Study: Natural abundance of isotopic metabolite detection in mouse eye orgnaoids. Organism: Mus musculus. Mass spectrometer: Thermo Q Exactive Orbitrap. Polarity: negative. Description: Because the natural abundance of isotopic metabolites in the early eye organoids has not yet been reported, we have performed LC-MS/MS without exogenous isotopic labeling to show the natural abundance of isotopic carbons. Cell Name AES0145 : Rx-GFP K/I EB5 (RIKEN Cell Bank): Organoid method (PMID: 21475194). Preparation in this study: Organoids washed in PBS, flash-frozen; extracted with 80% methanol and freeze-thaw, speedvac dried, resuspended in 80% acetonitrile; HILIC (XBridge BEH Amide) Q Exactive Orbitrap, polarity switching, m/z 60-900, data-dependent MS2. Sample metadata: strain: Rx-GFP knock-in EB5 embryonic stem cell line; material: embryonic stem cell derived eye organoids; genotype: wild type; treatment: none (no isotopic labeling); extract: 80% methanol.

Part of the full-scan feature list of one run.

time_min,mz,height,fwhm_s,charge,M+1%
2.98,149.0095,6.9e5,22,-,-
2.98,297.0471,6.6e5,20,-,-
2.98,285.0434,6.5e5,21,1,13
2.98,765.1232,6.3e5,15,1,73
2.98,597.0487,5.7e5,8,-,-
2.98,605.4098,4.9e5,10,1,39
2.98,487.1221,4.5e5,7,1,30
2.98,373.0455,3.5e5,12,1,29
2.98,564.3454,3.5e5,8,1,38
2.98,771.5240,3.5e5,18,1,49
2.98,225.0620,3.2e5,18,-,-
2.98,224.0274,2.8e5,21,-,-
2.98,179.0382,2.6e5,63,-,-
2.98,447.0643,2.4e5,10,1,44
2.98,119.9926,2.0e5,8,-,-
2.98,619.3912,2.0e5,10,-,-
2.98,583.1879,1.7e5,7,-,-
2.98,745.5051,1.6e5,25,1,46
2.98,243.1156,1.5e5,7,-,-
2.98,514.2555,1.5e5,7,-,-
2.98,289.1026,1.4e5,7,-,-
2.98,447.1344,1.3e5,10,-,-
2.98,64.9702,1.2e5,7,-,-
2.98,875.1025,1.2e5,15,1,60
2.98,603.3943,1.2e5,8,1,50
2.98,130.0824,1.0e5,13,-,-
2.98,135.0121,1.0e5,7,-,-
2.98,419.0841,9.3e4,18,-,-
2.98,202.9672,5.7e4,20,-,-
3.01,287.1054,4.4e5,10,-,-
3.01,437.2583,3.2e5,7,-,-
3.01,291.1237,2.5e5,10,-,-
3.01,137.0277,2.4e5,8,-,-
3.01,443.2475,2.2e5,10,-,-
3.01,387.0974,2.0e5,18,1,35
3.01,483.0789,2.0e5,10,-,-
3.01,433.0820,1.8e5,13,1,35
3.01,357.3013,1.7e5,7,-,-
3.01,308.1902,1.7e5,10,-,-
3.01,236.0961,1.7e5,10,-,-
3.01,165.0325,1.5e5,83,-,-
3.01,235.1338,1.5e5,12,-,-
3.01,323.2957,1.2e5,8,-,-
3.01,451.0917,1.1e5,8,-,-
3.01,177.0408,1.0e5,13,-,-
3.01,281.2124,9.4e4,8,-,-
3.01,156.0667,9.3e4,13,-,-
3.01,129.0772,8.2e4,23,-,-
3.01,336.2228,7.5e4,22,-,-
3.04,543.2954,6.8e5,8,1,33
3.04,773.5394,4.0e5,25,1,48
3.04,325.3113,3.9e5,10,-,-
3.04,335.1536,3.0e5,12,-,-
3.04,257.1393,1.5e5,23,-,-
3.04,367.3584,1.3e5,13,-,-
3.04,158.1267,9.5e4,8,-,-
3.07,675.0690,6.2e5,7,-,-
3.07,170.9855,5.9e5,12,-,-
3.07,304.9100,3.5e5,8,-,-
3.07,416.0222,2.8e5,10,-,-
3.07,297.2797,2.8e5,12,-,-
3.07,308.9041,2.2e5,10,-,-
3.07,172.9824,2.0e5,12,-,-
3.07,275.1650,1.2e5,7,-,-
3.07,327.2332,1.1e5,7,-,-
3.09,314.9388,7.4e5,8,-,-
3.09,329.2487,6.9e5,8,-,-
3.09,195.1390,6.9e5,12,1,13
3.09,417.3226,6.7e5,8,1,25
3.09,301.1660,6.2e5,8,-,-
3.09,309.2800,5.6e5,10,-,-
3.09,415.3068,5.3e5,10,-,-
3.09,272.9459,4.9e5,10,-,-
3.09,154.0636,4.7e5,8,-,-
3.09,119.0349,4.6e5,60,-,-
3.09,167.1442,4.6e5,10,-,-
3.09,305.2485,4.5e5,8,-,-
3.09,379.2523,4.5e5,8,-,-
3.09,270.9489,4.5e5,8,-,-
3.09,306.9070,4.3e5,8,-,-
3.09,290.9120,4.1e5,13,-,-
3.09,288.9148,3.8e5,13,-,-
3.09,487.0526,2.8e5,8,1,34
3.09,162.0772,2.8e5,70,-,-
3.09,292.9089,2.5e5,13,-,-
3.09,318.9331,2.4e5,8,-,-
3.09,365.3430,2.4e5,10,-,-
3.09,253.1445,2.3e5,23,-,-
3.09,295.2643,2.3e5,7,-,-
3.09,412.3434,2.2e5,8,-,-
3.09,225.0252,2.2e5,20,-,-
3.09,307.2642,2.1e5,7,-,-
3.09,317.2447,2.0e5,7,-,-
3.09,377.0739,1.8e5,8,-,-
3.09,274.1270,1.8e5,5,-,-
3.09,339.3271,1.6e5,12,-,-
3.09,337.3112,1.5e5,8,-,-
3.09,294.1756,1.2e5,58,-,-
3.09,425.2760,1.2e5,11,-,-
3.09,331.2644,1.0e5,7,-,-
